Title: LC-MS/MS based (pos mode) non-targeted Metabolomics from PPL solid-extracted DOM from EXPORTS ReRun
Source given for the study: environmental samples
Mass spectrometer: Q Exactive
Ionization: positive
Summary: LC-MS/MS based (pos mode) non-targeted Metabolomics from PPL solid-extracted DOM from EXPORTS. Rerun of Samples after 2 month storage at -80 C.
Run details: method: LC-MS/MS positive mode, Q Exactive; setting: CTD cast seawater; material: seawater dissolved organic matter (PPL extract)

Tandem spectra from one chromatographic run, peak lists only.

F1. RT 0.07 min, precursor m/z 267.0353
<peaks>
73.0474:100%
77.0653:12%
91.0365:11%
91.0578:97%
155.1420:13%
201.2454:10%
217.9695:74%
229.0012:38%
241.8316:12%
252.9825:25%
265.0201:25%
267.0330:26%
</peaks>

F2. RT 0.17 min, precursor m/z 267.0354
<peaks>
73.0474:96%
73.0919:11%
91.0579:100%
146.9045:13%
229.0007:21%
252.9846:31%
254.9045:12%
265.0195:17%
267.0327:29%
</peaks>

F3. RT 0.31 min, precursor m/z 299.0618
<peaks>
84.9603:4%
91.0574:3%
149.9402:5%
219.8296:14%
245.9125:3%
266.9995:4%
269.9013:3%
281.0529:8%
283.0301:16%
285.0296:4%
299.0616:100%
</peaks>

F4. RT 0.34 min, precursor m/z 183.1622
<peaks>
56.9428:3%
57.0706:8%
72.9377:10%
74.0970:100%
84.9380:4%
90.9480:3%
96.9382:4%
102.9485:13%
113.9640:22%
114.9484:5%
130.9431:4%
131.9744:12%
132.9590:8%
141.9587:3%
155.9748:29%
159.9455:5%
159.9687:6%
177.9563:14%
</peaks>

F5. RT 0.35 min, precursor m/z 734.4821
<peaks>
74.0971:100%
135.0036:3%
147.1852:11%
183.1624:55%
185.1594:45%
219.0823:14%
222.9504:3%
294.2249:4%
303.3366:3%
</peaks>

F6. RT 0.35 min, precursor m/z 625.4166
<peaks>
74.0970:100%
82.0925:5%
147.1860:10%
176.1715:6%
183.1626:38%
185.1591:41%
303.3223:11%
</peaks>

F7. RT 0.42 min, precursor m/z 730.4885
<peaks>
74.0971:100%
147.1855:15%
183.1624:81%
185.1594:16%
216.9688:7%
292.2274:4%
</peaks>

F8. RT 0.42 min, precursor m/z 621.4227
<peaks>
74.0970:100%
147.1856:10%
183.1623:54%
185.1594:12%
</peaks>

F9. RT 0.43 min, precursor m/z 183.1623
<peaks>
56.9429:4%
57.0706:9%
72.9376:8%
74.0970:100%
90.9482:4%
96.9381:4%
98.9846:3%
102.9485:9%
113.9639:20%
114.9487:5%
131.9743:11%
132.9592:8%
141.9593:3%
155.9748:24%
159.9456:4%
159.9697:5%
177.9563:14%
</peaks>

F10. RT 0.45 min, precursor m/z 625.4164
<peaks>
74.0970:100%
99.9899:4%
147.1854:7%
183.1626:24%
185.1593:35%
303.3420:13%
507.6957:4%
</peaks>

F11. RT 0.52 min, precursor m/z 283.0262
<peaks>
186.0610:4%
187.0623:5%
190.9888:12%
191.9899:3%
200.9727:8%
218.9836:100%
219.9845:14%
232.0152:16%
259.9649:6%
260.0102:15%
</peaks>

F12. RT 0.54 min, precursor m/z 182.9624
<peaks>
98.9781:8%
116.9885:20%
126.9728:4%
134.9989:55%
144.9833:13%
153.0094:33%
160.0818:4%
162.9937:100%
172.9781:11%
</peaks>

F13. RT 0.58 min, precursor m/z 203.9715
<peaks>
82.0143:9%
83.0149:30%
100.0247:23%
101.0255:82%
118.0352:9%
119.0361:36%
158.9891:7%
169.9969:6%
179.9812:9%
180.9821:54%
186.9595:3%
193.9868:7%
197.9917:18%
198.9689:7%
198.9926:100%
</peaks>

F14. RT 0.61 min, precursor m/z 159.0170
<peaks>
58.9540:15%
99.9803:22%
117.9907:83%
136.0011:100%
154.0118:13%
159.0172:5%
</peaks>

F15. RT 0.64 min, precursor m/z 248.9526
<peaks>
68.9829:5%
80.9484:38%
82.9454:10%
86.9930:6%
96.9223:44%
100.0249:5%
105.0037:5%
110.0092:12%
112.0062:5%
128.0195:51%
129.0206:4%
130.0168:29%
146.0299:10%
148.0268:7%
184.9105:6%
202.9206:100%
220.9312:73%
225.9367:41%
238.9404:6%
243.9478:22%
</peaks>

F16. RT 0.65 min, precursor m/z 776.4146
<peaks>
80.9484:100%
82.9455:35%
96.9222:17%
98.9194:7%
234.8260:3%
290.7863:3%
292.7852:10%
294.7821:8%
</peaks>

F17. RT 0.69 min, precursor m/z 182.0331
<peaks>
58.9541:12%
99.9804:24%
102.0224:5%
117.9908:92%
136.0011:100%
141.0066:5%
159.0172:12%
</peaks>

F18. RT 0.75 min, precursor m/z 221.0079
<peaks>
73.0475:4%
80.9484:5%
82.0144:21%
91.0581:4%
100.0248:43%
118.0351:20%
136.0457:4%
179.9813:50%
197.9919:100%
202.9969:4%
216.0028:5%
</peaks>

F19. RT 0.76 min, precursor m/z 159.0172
<peaks>
58.9541:13%
99.9804:22%
117.9907:82%
136.0011:100%
154.0118:5%
159.0161:7%
</peaks>

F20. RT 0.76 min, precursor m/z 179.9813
<peaks>
82.0144:35%
100.0248:100%
118.0352:51%
174.9759:5%
179.9813:31%
</peaks>

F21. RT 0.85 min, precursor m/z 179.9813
<peaks>
82.0143:35%
100.0247:100%
118.0351:49%
156.9651:3%
174.9754:5%
179.9811:32%
</peaks>

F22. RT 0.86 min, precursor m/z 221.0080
<peaks>
58.0657:4%
73.0474:7%
82.0144:21%
91.0581:8%
100.0248:42%
118.0353:19%
136.0453:4%
179.9812:52%
197.9918:100%
202.9968:4%
203.0830:4%
203.1180:5%
216.0011:3%
221.0077:3%
</peaks>

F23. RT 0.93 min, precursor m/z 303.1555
<peaks>
59.0500:50%
74.0972:100%
80.9483:82%
83.0499:49%
85.0297:53%
93.0702:59%
97.0763:55%
100.0759:87%
110.0604:60%
111.0808:51%
121.0652:56%
136.0751:47%
151.0867:61%
152.0695:51%
163.0748:55%
167.0697:74%
200.9303:48%
259.1649:48%
271.1292:81%
274.8994:74%
285.1188:58%
</peaks>

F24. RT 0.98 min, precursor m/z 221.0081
<peaks>
73.0474:7%
82.0144:16%
84.0449:3%
91.0581:12%
100.0247:46%
114.0631:4%
118.0353:19%
175.0876:3%
176.1067:3%
177.1026:3%
179.0820:4%
179.9811:53%
193.0976:5%
197.9918:100%
202.9973:3%
203.0813:8%
203.1169:10%
204.1023:4%
216.0016:7%
221.0085:5%
</peaks>

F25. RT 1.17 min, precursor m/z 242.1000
<peaks>
74.0971:9%
139.1117:4%
150.0901:4%
154.1231:3%
182.1176:6%
183.0772:4%
196.1335:7%
207.0019:3%
218.9840:10%
221.7968:8%
224.1280:7%
224.1653:6%
242.0990:100%
</peaks>

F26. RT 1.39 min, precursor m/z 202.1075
<peaks>
55.0549:11%
58.0657:11%
59.0497:14%
60.0451:26%
75.0446:58%
82.0656:20%
83.0495:38%
84.0450:77%
85.0287:11%
86.0607:25%
98.0605:51%
99.0444:20%
100.0759:18%
110.0604:67%
111.0444:48%
114.0910:11%
124.0757:41%
125.0599:38%
126.0553:25%
128.0708:37%
140.0706:33%
142.0864:100%
143.0705:24%
160.0969:12%
170.0812:25%
184.0969:31%
197.9908:12%
202.1064:71%
</peaks>

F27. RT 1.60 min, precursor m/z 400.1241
<peaks>
57.0705:8%
74.0970:100%
319.0792:10%
382.1128:9%
</peaks>

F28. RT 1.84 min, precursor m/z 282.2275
<peaks>
57.0706:7%
74.0970:100%
110.0603:3%
147.0806:3%
162.0916:3%
176.0712:4%
180.0654:4%
190.0857:3%
204.1023:5%
208.1331:6%
218.1181:3%
232.0957:4%
236.0916:8%
236.1295:3%
236.1639:4%
246.0750:3%
246.1143:3%
250.1083:5%
264.0879:7%
264.1241:10%
264.1612:5%
</peaks>

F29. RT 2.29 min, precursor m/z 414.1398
<peaks>
57.0706:12%
74.0970:100%
243.0990:3%
273.2044:4%
287.0937:3%
333.0964:4%
379.1011:3%
</peaks>

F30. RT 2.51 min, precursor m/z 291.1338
<peaks>
74.0969:11%
110.0605:6%
136.0758:6%
145.1010:9%
157.1008:10%
159.0809:6%
162.0913:10%
173.0965:7%
175.0757:8%
175.1109:7%
185.0955:6%
189.0904:7%
199.0757:9%
199.1117:8%
201.0915:7%
202.1225:7%
217.0855:8%
219.1785:12%
228.1008:8%
245.0840:9%
245.1290:13%
246.1120:12%
247.0912:8%
259.1431:10%
263.1378:10%
273.1221:15%
274.1066:7%
291.1331:100%
</peaks>

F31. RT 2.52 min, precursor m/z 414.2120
<peaks>
57.0707:10%
74.0970:100%
333.0942:4%
379.0987:3%
</peaks>

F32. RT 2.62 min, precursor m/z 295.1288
<peaks>
74.0968:23%
105.0699:20%
119.0856:30%
124.0755:20%
131.0850:28%
133.1011:27%
145.1012:24%
147.0801:27%
149.0592:22%
149.0961:18%
157.1004:19%
159.0800:35%
161.0594:25%
161.0959:33%
175.0747:39%
175.1111:19%
177.0907:24%
189.0903:37%
203.0698:27%
203.1067:33%
217.0853:19%
231.1015:33%
249.1196:32%
250.1068:32%
277.1161:52%
277.1550:20%
278.1031:26%
295.1278:100%
</peaks>

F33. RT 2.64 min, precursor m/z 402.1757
<peaks>
57.0706:12%
74.0971:100%
185.0951:3%
205.0848:3%
229.0862:5%
275.0908:6%
303.0869:3%
303.1220:5%
321.0957:5%
339.1056:4%
367.1014:4%
402.1804:9%
</peaks>

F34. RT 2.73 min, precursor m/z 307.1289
<peaks>
74.0969:19%
124.0757:19%
131.0857:17%
143.0856:20%
145.1014:21%
147.0804:14%
157.1010:17%
159.0811:21%
161.0960:16%
169.1018:12%
171.0800:14%
173.0960:22%
175.0754:14%
187.0747:25%
201.0902:23%
205.0863:13%
215.0702:16%
215.1063:20%
218.2652:31%
234.1118:35%
243.1021:16%
245.1270:15%
261.1198:30%
262.1078:16%
275.1382:13%
289.1157:38%
289.1539:22%
307.1270:100%
</peaks>

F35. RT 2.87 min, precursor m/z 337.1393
<peaks>
74.0971:28%
143.0854:21%
145.1010:21%
147.0803:20%
157.1011:23%
159.0806:25%
171.0796:28%
173.0961:26%
175.0751:25%
185.0967:30%
187.0755:23%
187.1115:25%
189.0908:24%
199.1116:23%
203.1055:30%
213.0908:26%
217.0858:21%
219.1025:20%
227.1061:29%
231.1003:36%
245.0830:26%
245.1176:24%
255.1014:20%
273.1139:46%
277.1143:24%
291.1291:41%
319.1250:60%
337.1358:100%
</peaks>

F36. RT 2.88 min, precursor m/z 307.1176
<peaks>
83.0499:35%
119.0858:38%
131.0857:35%
133.1012:36%
143.0857:46%
145.1017:58%
157.1014:49%
159.0806:51%
159.1172:45%
161.0965:47%
171.0809:39%
171.1169:33%
173.0967:82%
175.0758:36%
175.1121:35%
187.0756:44%
187.1122:49%
189.0913:48%
201.0904:71%
215.1052:67%
219.1016:33%
221.2349:40%
243.1039:45%
261.0773:34%
261.1177:86%
275.1391:43%
289.1140:100%
289.1533:36%
</peaks>

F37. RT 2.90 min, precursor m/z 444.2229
<peaks>
57.0706:10%
74.0970:100%
</peaks>

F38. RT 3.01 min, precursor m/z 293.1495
<peaks>
105.0700:15%
119.0855:15%
131.0858:22%
133.1011:14%
136.0752:13%
145.0645:12%
145.1010:14%
157.1011:19%
159.0801:25%
159.1169:18%
173.0968:20%
175.1116:16%
177.0906:15%
187.0753:20%
187.1115:16%
201.0916:24%
205.0858:13%
219.1012:19%
229.0860:15%
229.1222:13%
247.0938:22%
247.1431:20%
248.1284:26%
265.1531:19%
275.0972:16%
275.1376:27%
276.1222:15%
293.1486:100%
</peaks>

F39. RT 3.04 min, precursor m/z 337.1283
<peaks>
74.0968:33%
110.0601:27%
138.0915:48%
145.1011:29%
157.1013:36%
159.0800:29%
161.0961:31%
173.0959:46%
175.0748:31%
183.1166:26%
185.0954:30%
187.1108:26%
189.0906:32%
199.0747:25%
199.1118:27%
203.1058:37%
213.0908:27%
217.0854:29%
219.7424:30%
227.1062:33%
229.1215:27%
231.1013:34%
245.1157:39%
255.1011:30%
273.1129:38%
291.1271:41%
319.1248:49%
337.1328:100%
</peaks>

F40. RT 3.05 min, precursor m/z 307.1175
<peaks>
119.0857:49%
124.0751:43%
143.0851:56%
145.1009:48%
147.0800:50%
157.1010:43%
159.0800:53%
159.1170:50%
161.0959:53%
163.0750:40%
171.1163:48%
173.0960:73%
175.0752:40%
175.1119:50%
177.0909:41%
187.0752:47%
187.1117:72%
189.0909:52%
190.1221:40%
201.0904:80%
205.0855:41%
215.1064:93%
217.9355:100%
243.0658:45%
243.1017:86%
261.1135:83%
279.1327:44%
289.1128:68%
</peaks>

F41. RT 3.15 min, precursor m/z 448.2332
<peaks>
57.0706:9%
74.0970:100%
122.0959:4%
133.1020:5%
219.1328:9%
219.1577:10%
220.1329:7%
311.3524:5%
448.2339:55%
</peaks>

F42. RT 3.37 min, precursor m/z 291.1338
<peaks>
124.0758:100%
131.0856:5%
136.0759:6%
143.0856:6%
145.1009:6%
157.1009:8%
159.0804:5%
159.1167:5%
161.0962:5%
168.0658:9%
171.0806:5%
171.1171:7%
173.0963:7%
175.0756:5%
185.0959:9%
189.0908:5%
199.0755:5%
199.1114:6%
203.1070:6%
217.1228:5%
227.1069:6%
229.1322:5%
231.1022:5%
245.1289:90%
246.1129:10%
247.1434:11%
273.1224:9%
291.1328:61%
</peaks>

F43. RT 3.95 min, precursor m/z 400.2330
<peaks>
57.0706:10%
74.0970:100%
273.1140:3%
319.1175:4%
365.1212:3%
</peaks>

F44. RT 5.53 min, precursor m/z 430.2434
<peaks>
57.0706:12%
74.0970:100%
303.3372:3%
</peaks>

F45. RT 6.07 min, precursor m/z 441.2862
<peaks>
57.0705:4%
58.0658:10%
74.0970:64%
75.1002:5%
181.0648:100%
218.8604:4%
238.1226:35%
266.1175:84%
351.1700:10%
</peaks>

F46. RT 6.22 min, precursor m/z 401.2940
<peaks>
57.0705:3%
74.0970:100%
95.0493:3%
95.0859:4%
105.0700:3%
107.0861:4%
121.0649:3%
131.0851:3%
133.1019:3%
147.1159:3%
149.0598:3%
157.1012:4%
159.0815:3%
171.0806:4%
183.1624:10%
193.1021:3%
195.0807:3%
207.1176:4%
225.1269:4%
239.1418:3%
241.1227:4%
267.1361:5%
267.1728:5%
295.1336:3%
337.1789:4%
355.1538:3%
365.1769:4%
383.1863:3%
</peaks>

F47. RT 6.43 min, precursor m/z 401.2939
<peaks>
57.0706:4%
74.0971:100%
95.0861:3%
105.0697:3%
157.1011:4%
159.1170:4%
171.1162:4%
173.0968:4%
183.1163:3%
183.1620:9%
185.0961:3%
211.1120:4%
225.1278:4%
237.1273:4%
239.1059:3%
267.1381:3%
303.3452:4%
323.1634:3%
355.1911:4%
383.1856:4%
</peaks>

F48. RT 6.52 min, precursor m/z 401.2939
<peaks>
57.0704:4%
74.0970:100%
93.0701:3%
119.0855:3%
121.1008:3%
159.0800:3%
171.1165:4%
173.0961:4%
183.1618:8%
193.1015:3%
281.1535:3%
303.3394:3%
355.1912:4%
</peaks>

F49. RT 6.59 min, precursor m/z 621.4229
<peaks>
57.0707:4%
74.0970:100%
124.9384:3%
147.1854:9%
183.1623:32%
185.1594:10%
303.3087:3%
303.3434:4%
</peaks>

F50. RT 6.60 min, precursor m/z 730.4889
<peaks>
74.0970:100%
147.1852:10%
183.1623:75%
185.1595:15%
218.9907:13%
248.9186:4%
348.9026:3%
</peaks>

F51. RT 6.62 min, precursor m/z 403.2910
<peaks>
74.0971:100%
119.0858:3%
147.0804:3%
161.0967:4%
165.0901:3%
171.1172:4%
181.1015:3%
183.1627:4%
185.0956:4%
187.1123:3%
215.1070:3%
225.1263:3%
237.1265:3%
311.1634:5%
325.1793:3%
357.1667:5%
385.2039:4%
</peaks>
